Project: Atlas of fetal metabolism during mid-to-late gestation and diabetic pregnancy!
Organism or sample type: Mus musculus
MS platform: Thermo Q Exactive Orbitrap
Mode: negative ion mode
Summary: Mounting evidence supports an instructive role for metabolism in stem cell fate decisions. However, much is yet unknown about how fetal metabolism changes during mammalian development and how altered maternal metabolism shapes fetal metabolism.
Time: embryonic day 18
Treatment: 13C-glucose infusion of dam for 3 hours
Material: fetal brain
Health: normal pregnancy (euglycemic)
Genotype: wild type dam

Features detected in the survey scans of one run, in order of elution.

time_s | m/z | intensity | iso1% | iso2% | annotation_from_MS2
119 | 115.0744 | 2.9e7 | - | - |
119 | 129.0536 | 3.4e6 | 6 | - |
119 | 199.1430 | 2.7e6 | - | - |
119 | 112.9835 | 1.4e6 | - | - |
119 | 190.1426 | 1.2e6 | 8 | - |
119 | 254.1141 | 5.3e5 | - | - |
119 | 159.1004 | 4.5e5 | - | - |
119 | 182.0436 | 3.0e5 | - | - |
119 | 183.1004 | 2.1e5 | - | - |
119 | 172.0957 | 2.1e5 | - | - |
122 | 135.0430 | 1.3e6 | 9 | - |
122 | 131.0692 | 5.7e5 | - | - |
122 | 199.0048 | 2.6e5 | - | - |
122 | 220.0626 | 2.4e5 | - | - |
122 | 145.0484 | 2.4e5 | - | - |
126 | 169.0960 | 1.2e6 | 8 | - |
126 | 103.0380 | 5.5e5 | - | - |
126 | 172.9892 | 5.1e5 | 6 | - |
129 | 190.0521 | 4.1e5 | 10 | 8 |
132 | 148.9987 | 7.5e5 | - | - |
132 | 91.0201 | 3.0e5 | - | - |
141 | 121.0274 | 1.4e7 | 7 | - |
141 | 134.0450 | 4.4e5 | 6 | - |
141 | 182.9586 | 2.1e5 | - | - |
145 | 117.0536 | 5.9e5 | 6 | - |
145 | 176.0365 | 2.2e5 | 12 | - |
151 | 125.0335 | 1.2e6 | 7 | - |
151 | 241.0808 | 3.2e5 | 13 | - |
157 | 166.0521 | 3.5e6 | - | - |
161 | 194.0106 | 4.2e5 | 7 | 5 |
161 | 87.0432 | 3.4e5 | 5 | - |
186 | 204.0644 | 3.2e5 | 12 | - |
199 | 218.1013 | 7.1e6 | 9 | - |
199 | 111.0180 | 1.5e6 | 5 | - |
199 | 240.0832 | 2.4e5 | 11 | - | C9H17NO5 [M+Na-2H]-
202 | 437.2103 | 3.9e5 | 21 | 4 |
215 | 130.0488 | 5.7e5 | 6 | 4 |
215 | 164.0001 | 2.4e5 | - | - |
218 | 189.0018 | 5.9e5 | 7 | - |
218 | 117.0172 | 4.8e5 | - | - |
218 | 385.1255 | 4.2e5 | 14 | 6 |
218 | 190.0698 | 3.2e5 | 13 | 7 |
222 | 166.0157 | 9.2e6 | 5 | 4 |
222 | 356.0264 | 8.8e5 | 12 | 7 |
222 | 134.0450 | 3.6e5 | - | - |
225 | 89.0225 | 1.1e6 | - | - |
228 | 92.0323 | 9.4e5 | - | - |
231 | 181.0484 | 2.5e6 | 9 | 1 |
231 | 196.0262 | 3.6e5 | 6 | 5 |
231 | 112.0495 | 3.4e5 | - | - |
235 | 160.0592 | 8.8e5 | 7 | 3 |
235 | 89.0128 | 4.3e5 | 12 | - |
238 | 89.0224 | 8.4e7 | 0 | 9 |
238 | 164.0695 | 6.9e6 | 9 | 1 |
241 | 92.0324 | 2.5e7 | 0 | 1 |
241 | 410.0840 | 1.3e6 | 17 | 7 |
241 | 89.0190 | 4.9e5 | 13 | - |
241 | 89.0450 | 4.0e5 | 12 | - |
241 | 89.0174 | 2.1e5 | - | - |
244 | 90.0258 | 1.1e7 | 0 | 3 |
244 | 187.0396 | 1.8e6 | 22 | 16 |
244 | 190.0497 | 1.0e6 | 12 | 7 |
244 | 89.0143 | 5.0e5 | - | - |
244 | 408.1377 | 3.8e5 | 22 | - |
244 | 92.0415 | 3.2e5 | - | - |
244 | 189.0532 | 2.4e5 | 14 | 50 |
247 | 89.0224 | 9.1e7 | 0 | 8 |
247 | 92.0325 | 2.7e7 | 0 | 1 |
247 | 103.0380 | 1.0e6 | 5 | - |
247 | 186.0432 | 4.2e5 | - | - |
251 | 111.0180 | 3.1e6 | 5 | 1 |
251 | 89.0322 | 8.1e5 | 4 | 64 |
251 | 243.0600 | 6.5e5 | 13 | - |
251 | 89.0164 | 3.3e5 | - | - |
251 | 89.0263 | 2.6e5 | - | - |
251 | 92.0423 | 2.2e5 | - | - |
254 | 245.0757 | 4.7e5 | 11 | - |
254 | 135.0641 | 2.7e5 | - | - |
254 | 89.0283 | 2.6e5 | - | - |
254 | 89.0007 | 2.3e5 | - | - |
257 | 90.0258 | 9.5e6 | 0 | 2 |
257 | 91.0380 | 5.3e5 | 13 | 6 |
260 | 89.0002 | 2.5e5 | - | - |
264 | 135.0290 | 1.0e6 | 6 | - |
264 | 396.0683 | 5.1e5 | 16 | - |
267 | 152.0001 | 3.9e6 | 3 | 4 |
267 | 119.0329 | 3.3e5 | - | - |
267 | 372.1017 | 3.2e5 | 22 | 12 |
270 | 130.0852 | 9.3e6 | 6 | - |
270 | 193.0695 | 1.3e6 | 7 | - |
270 | 217.0807 | 8.0e5 | 21 | 16 |
273 | 306.0554 | 1.1e6 | 11 | 3 |
273 | 220.0908 | 2.1e5 | - | - |
276 | 128.0332 | 2.8e6 | 11 | 9 |
280 | 103.0129 | 2.4e5 | - | - |
283 | 155.0075 | 2.8e5 | - | - |
289 | 187.0701 | 1.2e6 | 9 | 8 |
289 | 144.0280 | 3.7e5 | 7 | 12 |
289 | 195.0422 | 2.3e5 | 13 | - |
292 | 146.0437 | 6.0e6 | 6 | 89 |
